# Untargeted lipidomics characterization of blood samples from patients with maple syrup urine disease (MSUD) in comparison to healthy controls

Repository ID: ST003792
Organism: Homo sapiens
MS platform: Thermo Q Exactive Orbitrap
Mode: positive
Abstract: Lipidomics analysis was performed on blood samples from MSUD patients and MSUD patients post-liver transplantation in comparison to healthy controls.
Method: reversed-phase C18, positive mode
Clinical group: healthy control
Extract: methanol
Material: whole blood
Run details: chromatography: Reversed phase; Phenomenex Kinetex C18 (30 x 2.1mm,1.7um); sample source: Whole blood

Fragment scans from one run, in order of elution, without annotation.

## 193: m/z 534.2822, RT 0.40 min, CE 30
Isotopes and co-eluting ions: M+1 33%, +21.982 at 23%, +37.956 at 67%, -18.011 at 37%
major [>30%]: 58.5965 59.8268 66.7407 70.6373 82.7490 105.6522 136.2750 138.1995 148.4795 155.9009 162.2102 345.5842

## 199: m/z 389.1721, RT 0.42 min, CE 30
major [>30%]: 53.9733 129.0548 140.0128 147.0651 163.1077 179.1354

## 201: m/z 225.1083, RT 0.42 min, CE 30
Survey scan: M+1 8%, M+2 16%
major [>30%]: 119.0193 142.0351 161.0662
moderate [10-30%]: 101.0090 124.0247 137.0294 160.0457 179.0766
minor [<10%]: 74.0843 139.1534 165.0513 184.0820 199.1215

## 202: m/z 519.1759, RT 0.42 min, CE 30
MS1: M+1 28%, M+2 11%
major [>30%]: 91.5510 91.5561 125.2620 137.8454 173.3403 506.7237

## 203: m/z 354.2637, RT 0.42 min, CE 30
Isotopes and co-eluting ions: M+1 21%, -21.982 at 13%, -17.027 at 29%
major [>30%]: 67.9893 135.1175 226.9145 254.8991

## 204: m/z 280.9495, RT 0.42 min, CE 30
major [>30%]: 74.9838 176.8465 223.0237 277.2346

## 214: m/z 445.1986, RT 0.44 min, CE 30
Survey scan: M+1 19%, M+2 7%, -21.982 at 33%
major [>30%]: 139.9633 222.1032 336.0664 341.3727 423.7698

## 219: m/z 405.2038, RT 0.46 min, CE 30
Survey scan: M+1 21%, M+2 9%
major [>30%]: 57.9576 93.1182 202.7885 214.1492 293.0347

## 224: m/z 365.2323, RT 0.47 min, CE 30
major [>30%]: 50.0186 91.1126 175.8536 212.9502

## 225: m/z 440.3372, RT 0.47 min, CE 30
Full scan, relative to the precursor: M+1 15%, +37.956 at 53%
major [>30%]: 51.0644 83.9266 85.0294 111.0835 129.9430 143.0687

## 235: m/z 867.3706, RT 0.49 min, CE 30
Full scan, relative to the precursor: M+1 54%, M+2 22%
major [>30%]: 453.1677
minor [<10%]: 61.9829 75.0180 375.2287 453.1035

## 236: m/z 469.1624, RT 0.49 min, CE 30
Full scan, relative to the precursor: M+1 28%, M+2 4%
major [>30%]: 64.8628 68.3975 91.5514 144.2074 166.0209 180.7879 207.6249 231.4456 381.4427
moderate [10-30%]: 57.2449 80.2961

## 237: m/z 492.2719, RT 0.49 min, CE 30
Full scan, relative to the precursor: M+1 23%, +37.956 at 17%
major [>30%]: 206.9174 277.2146 279.1612 351.2531 430.1583

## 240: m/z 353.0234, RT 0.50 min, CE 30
major [>30%]: 51.3583 54.7064 59.5373 65.8156 70.9719 97.7839 99.8919

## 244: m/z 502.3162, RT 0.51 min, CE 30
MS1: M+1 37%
major [>30%]: 88.1129
minor [<10%]: 86.9093 248.0065 256.2510 289.2488 408.8811

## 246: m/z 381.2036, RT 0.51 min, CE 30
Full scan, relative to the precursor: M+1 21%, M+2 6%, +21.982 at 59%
major [>30%]: 91.5524
moderate [10-30%]: 53.9385 54.1821 104.5606 121.6966 127.4444 154.2964 191.2137 205.6590 216.8759

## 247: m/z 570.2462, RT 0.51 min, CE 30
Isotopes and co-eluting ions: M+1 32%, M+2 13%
major [>30%]: 156.0423
moderate [10-30%]: 91.5506 91.5568
minor [<10%]: 53.5588 60.1701 61.6694 65.3577 66.4516 70.1309 70.6409 83.5804 93.6194 173.9456 380.9688

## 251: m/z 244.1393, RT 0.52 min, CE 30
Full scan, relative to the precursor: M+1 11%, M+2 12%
major [>30%]: 119.0195 137.0298 142.0352 161.0661 179.0765
moderate [10-30%]: 101.0089 160.0454
minor [<10%]: 54.8990 124.0249 131.1518 143.0567 161.0292 179.0405 184.0822

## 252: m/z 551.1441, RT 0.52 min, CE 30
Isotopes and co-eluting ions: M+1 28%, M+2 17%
major [>30%]: 79.9825 227.2301 246.0889 358.2679 442.1542 453.1665 522.7966

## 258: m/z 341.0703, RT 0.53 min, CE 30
major [>30%]: 66.8009 89.5505 91.5517 91.5566 91.7773 127.4494 133.0179 160.9019 176.8756
moderate [10-30%]: 67.6276

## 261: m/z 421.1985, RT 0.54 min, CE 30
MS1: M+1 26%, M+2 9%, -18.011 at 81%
major [>30%]: 51.5741 58.3610 105.8195 125.5844 125.6236 126.1403 131.6863 133.6689 171.1394 344.5316

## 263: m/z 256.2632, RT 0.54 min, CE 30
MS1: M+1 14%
major [>30%]: 138.9694 211.8576 256.2626

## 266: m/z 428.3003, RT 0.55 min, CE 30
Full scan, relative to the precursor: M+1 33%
major [>30%]: 136.0623
moderate [10-30%]: 72.9453 91.0542 119.0587 123.0243

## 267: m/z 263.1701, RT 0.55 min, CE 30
major [>30%]: 119.0194 161.0659 179.0771
moderate [10-30%]: 57.0662 101.0089 137.0299 180.2226

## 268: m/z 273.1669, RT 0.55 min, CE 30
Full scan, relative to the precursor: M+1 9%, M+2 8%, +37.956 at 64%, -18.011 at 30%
major [>30%]: 273.1668
moderate [10-30%]: 75.0886 146.1714 154.9562 203.9051 211.0263

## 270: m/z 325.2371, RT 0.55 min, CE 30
major [>30%]: 60.0892 77.8938 125.9528 150.9839 160.9009 189.0178 219.7430 241.9312 280.0130 303.9372

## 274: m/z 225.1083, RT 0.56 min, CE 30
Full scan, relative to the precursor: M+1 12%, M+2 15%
major [>30%]: 119.0194 142.0352 161.0661
moderate [10-30%]: 101.0090 124.0248 137.0297 160.0458 179.0770
minor [<10%]: 165.0521 179.0399 184.0822

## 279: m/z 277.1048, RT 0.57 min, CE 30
major [>30%]: 60.0273 121.1012 135.1173 150.8774 174.1138 277.1048

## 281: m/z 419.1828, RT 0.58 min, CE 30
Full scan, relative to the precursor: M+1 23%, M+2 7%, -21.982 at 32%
major [>30%]: 71.0866 81.1304 85.1021 101.3062

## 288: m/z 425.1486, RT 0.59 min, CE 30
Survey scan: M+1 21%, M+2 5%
major [>30%]: 59.0613 60.9553 97.9342 372.0543 425.1470
